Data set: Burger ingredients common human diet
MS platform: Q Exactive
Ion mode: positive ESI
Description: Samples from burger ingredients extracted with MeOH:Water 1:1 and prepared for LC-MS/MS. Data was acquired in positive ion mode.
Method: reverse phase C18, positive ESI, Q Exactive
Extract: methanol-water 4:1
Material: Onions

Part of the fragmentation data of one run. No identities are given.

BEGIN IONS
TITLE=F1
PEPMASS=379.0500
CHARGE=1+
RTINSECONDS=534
111.9953 19
142.9985 3
144.9762 4
153.0350 9
185.0069 52
192.9805 4
201.0377 25
216.9791 100
217.9872 13
248.9506 7
289.0363 30
290.0444 15
306.9933 39
379.0497 21
END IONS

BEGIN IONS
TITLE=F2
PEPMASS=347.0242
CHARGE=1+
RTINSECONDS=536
111.9955 14
152.0271 3
169.0298 3
185.0068 100
257.0102 21
347.0243 19
END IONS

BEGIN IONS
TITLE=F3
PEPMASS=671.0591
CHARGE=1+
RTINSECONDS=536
111.9954 12
169.0299 4
185.0068 100
257.0103 29
258.0182 4
347.0244 82
END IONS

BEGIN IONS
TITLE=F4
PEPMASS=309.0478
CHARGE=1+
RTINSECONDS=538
69.0703 18
73.0110 8
104.9829 9
113.0421 100
129.0370 3
145.0142 12
197.0125 5
END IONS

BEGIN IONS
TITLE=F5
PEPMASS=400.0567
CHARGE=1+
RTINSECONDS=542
74.0968 100
112.0342 4
113.0424 5
127.0214 5
142.9986 19
151.0580 4
158.9933 7
160.0012 21
264.9853 8
END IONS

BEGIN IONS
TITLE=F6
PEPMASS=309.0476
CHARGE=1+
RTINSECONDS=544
69.0703 20
73.0110 8
104.9828 9
113.0421 100
129.0370 4
145.0142 13
291.1959 4
END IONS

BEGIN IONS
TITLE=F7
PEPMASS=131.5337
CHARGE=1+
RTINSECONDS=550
78.9992 5
87.0042 3
88.0044 100
97.0097 39
111.0203 4
115.9642 27
116.9719 4
END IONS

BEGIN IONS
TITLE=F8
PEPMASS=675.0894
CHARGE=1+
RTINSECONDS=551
111.9956 26
169.0296 5
185.0068 78
259.0259 33
260.0337 24
349.0401 100
349.2003 5
END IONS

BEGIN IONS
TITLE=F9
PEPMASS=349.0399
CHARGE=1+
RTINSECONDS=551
111.9955 33
152.0266 3
153.0345 3
169.0301 5
185.0068 100
259.0260 29
260.0337 23
349.0399 32
END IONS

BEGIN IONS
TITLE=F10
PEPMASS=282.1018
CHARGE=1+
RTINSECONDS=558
61.0112 4
73.0110 12
83.0858 4
87.0267 3
101.0421 4
104.9829 100
113.0421 41
114.0502 3
147.0298 56
163.0249 15
END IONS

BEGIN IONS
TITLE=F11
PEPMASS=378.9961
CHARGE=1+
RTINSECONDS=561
59.9486 3
72.0812 4
83.0857 5
91.9124 3
95.0856 5
104.9448 4
111.9956 35
151.0190 27
152.0267 4
153.0346 7
182.9916 4
185.0069 75
215.9709 15
216.9793 100
241.0334 30
286.1085 5
288.9810 20
305.9850 22
307.2596 4
338.3423 11
378.9961 8
END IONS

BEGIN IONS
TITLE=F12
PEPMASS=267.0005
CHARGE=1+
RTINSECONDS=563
73.0111 6
111.0266 5
112.0343 5
113.0421 100
116.9831 4
129.0372 11
142.9988 5
144.0064 13
145.0145 3
153.0737 6
161.0092 4
171.0296 5
186.0534 8
267.0009 4
END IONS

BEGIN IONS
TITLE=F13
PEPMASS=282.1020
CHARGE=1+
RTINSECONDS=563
61.0113 5
73.0110 11
81.0702 4
83.0858 12
87.0264 9
89.0060 3
101.0421 10
104.9829 100
113.0421 36
114.0499 5
147.0298 67
163.0247 14
END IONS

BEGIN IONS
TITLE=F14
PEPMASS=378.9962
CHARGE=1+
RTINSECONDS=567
69.0702 4
72.9724 3
81.0703 4
83.0859 4
95.0858 4
111.9955 37
112.0922 3
151.0188 9
153.0355 4
153.0662 16
182.9919 5
185.0068 84
215.9717 5
216.9790 100
227.0737 3
241.0332 13
248.9509 18
288.9825 6
305.9855 27
338.3424 7
368.4423 3
378.9955 18
END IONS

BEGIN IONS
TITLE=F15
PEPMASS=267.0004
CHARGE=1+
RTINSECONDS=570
58.9956 24
73.0111 9
90.9672 5
99.0264 10
102.9672 17
103.9751 91
104.9833 6
111.0265 17
112.0343 11
113.0421 50
114.0501 12
115.0214 4
116.9829 100
120.9779 9
129.0369 5
134.9394 15
135.9473 8
142.9986 8
144.0063 10
145.0144 16
148.9554 10
161.0092 5
162.0170 41
162.9705 8
164.9866 4
174.9709 5
175.9785 20
267.0006 4
END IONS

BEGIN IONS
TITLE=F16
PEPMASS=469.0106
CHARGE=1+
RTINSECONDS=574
111.9953 3
113.0423 5
153.0347 6
182.9910 4
185.0068 74
217.9869 19
248.9510 100
338.9650 18
378.9974 33
END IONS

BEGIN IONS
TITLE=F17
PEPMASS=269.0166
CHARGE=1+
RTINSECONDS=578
81.0702 4
101.0422 3
104.9829 8
111.0264 9
112.0343 6
113.0421 100
129.0369 10
142.9980 3
144.0064 18
161.0091 5
269.0166 6
END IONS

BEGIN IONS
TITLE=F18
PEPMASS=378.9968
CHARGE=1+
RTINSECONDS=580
81.8681 4
97.1012 5
108.9773 4
111.9955 15
113.0422 8
137.0429 4
150.8551 4
151.0190 100
152.0264 5
158.9948 5
182.9909 9
185.0070 48
215.9716 50
216.9791 96
241.0340 25
288.9824 70
305.9878 23
338.3435 10
378.9962 12
END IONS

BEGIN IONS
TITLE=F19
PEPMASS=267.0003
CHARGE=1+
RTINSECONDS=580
73.0111 5
111.0265 4
112.0344 4
113.0421 100
129.0370 12
144.0064 10
161.0096 3
249.1859 5
267.0010 4
END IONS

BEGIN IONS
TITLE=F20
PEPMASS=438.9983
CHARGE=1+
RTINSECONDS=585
153.0186 6
183.9642 10
184.9727 37
211.9604 4
300.0274 15
317.0118 100
334.0146 5
341.0676 3
364.9789 15
END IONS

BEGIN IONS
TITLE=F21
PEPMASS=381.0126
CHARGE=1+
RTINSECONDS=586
97.0650 12
111.9953 19
113.0422 12
139.8830 5
185.0069 100
216.9794 6
217.9872 32
221.1664 11
222.1686 22
250.9679 10
253.2188 6
290.9969 11
350.9788 7
381.0127 22
END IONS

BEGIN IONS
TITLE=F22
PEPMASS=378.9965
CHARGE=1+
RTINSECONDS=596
69.0703 4
81.0702 4
111.9953 22
113.0424 4
151.0191 30
152.0274 4
153.0344 4
185.0068 100
203.0177 3
215.9715 13
216.9792 61
241.0335 31
288.9826 22
303.3062 4
305.9855 23
315.1484 8
333.1607 4
338.3450 6
378.9972 11
END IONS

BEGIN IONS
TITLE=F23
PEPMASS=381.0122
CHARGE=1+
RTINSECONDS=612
111.9955 11
113.0418 3
185.0068 100
250.9700 3
290.9973 23
340.3589 6
381.0121 16
END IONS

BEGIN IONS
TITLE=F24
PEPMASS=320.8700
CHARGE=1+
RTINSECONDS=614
58.9957 4
67.0546 4
69.0701 5
97.0108 4
99.0266 6
101.0421 36
111.0263 17
112.0343 82
113.0422 13
127.0218 4
128.0293 12
129.0371 5
130.9986 16
142.9985 86
144.0063 18
145.0142 44
158.9935 15
160.0014 42
161.0092 100
174.9707 9
175.9786 26
176.9861 19
190.9662 5
192.9812 12
206.9427 5
223.9454 4
256.9255 17
320.8706 38
END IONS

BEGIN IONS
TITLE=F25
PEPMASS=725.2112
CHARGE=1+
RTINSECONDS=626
111.9953 4
113.0033 14
216.9792 8
282.9392 12
335.2199 100
412.9840 10
END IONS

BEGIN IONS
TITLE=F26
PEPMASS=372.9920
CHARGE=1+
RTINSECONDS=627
73.0110 12
97.0649 6
104.9829 25
106.9984 4
113.0421 100
114.0499 4
129.0371 8
131.0529 3
136.9550 32
145.0142 21
147.0298 9
168.9272 18
171.0841 5
219.0336 5
END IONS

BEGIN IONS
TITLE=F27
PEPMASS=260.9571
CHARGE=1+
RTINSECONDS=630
61.0111 5
73.0111 61
75.0267 13
78.9673 7
80.9466 4
81.0701 5
91.0214 10
102.9670 4
103.9750 3
104.9829 100
105.9908 7
106.9986 44
113.0426 3
116.0657 3
121.1019 3
122.9931 4
136.9551 54
138.9707 6
147.0301 10
168.9270 22
END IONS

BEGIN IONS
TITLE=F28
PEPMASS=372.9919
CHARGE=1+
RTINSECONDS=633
73.0110 18
97.0649 7
104.9829 34
106.9986 7
113.0421 100
129.0370 8
136.9550 34
145.0142 17
147.0299 9
168.9271 26
171.0842 5
END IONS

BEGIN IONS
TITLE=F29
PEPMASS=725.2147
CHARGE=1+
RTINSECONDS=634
113.0031 14
113.0424 6
196.8617 3
218.9949 7
282.9390 19
311.0997 3
335.2198 100
335.2585 6
364.2748 4
412.9845 25
432.7610 4
END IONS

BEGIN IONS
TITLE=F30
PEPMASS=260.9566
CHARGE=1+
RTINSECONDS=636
61.0112 5
73.0111 55
75.0266 17
75.1036 3
78.9676 8
80.9469 4
81.0704 3
91.0215 8
93.0698 3
103.9748 6
104.9829 100
105.9906 11
106.9985 50
113.0423 6
115.0574 4
122.9935 4
136.9550 56
138.9707 8
147.0298 10
168.9273 22
243.2111 3
254.2226 3
END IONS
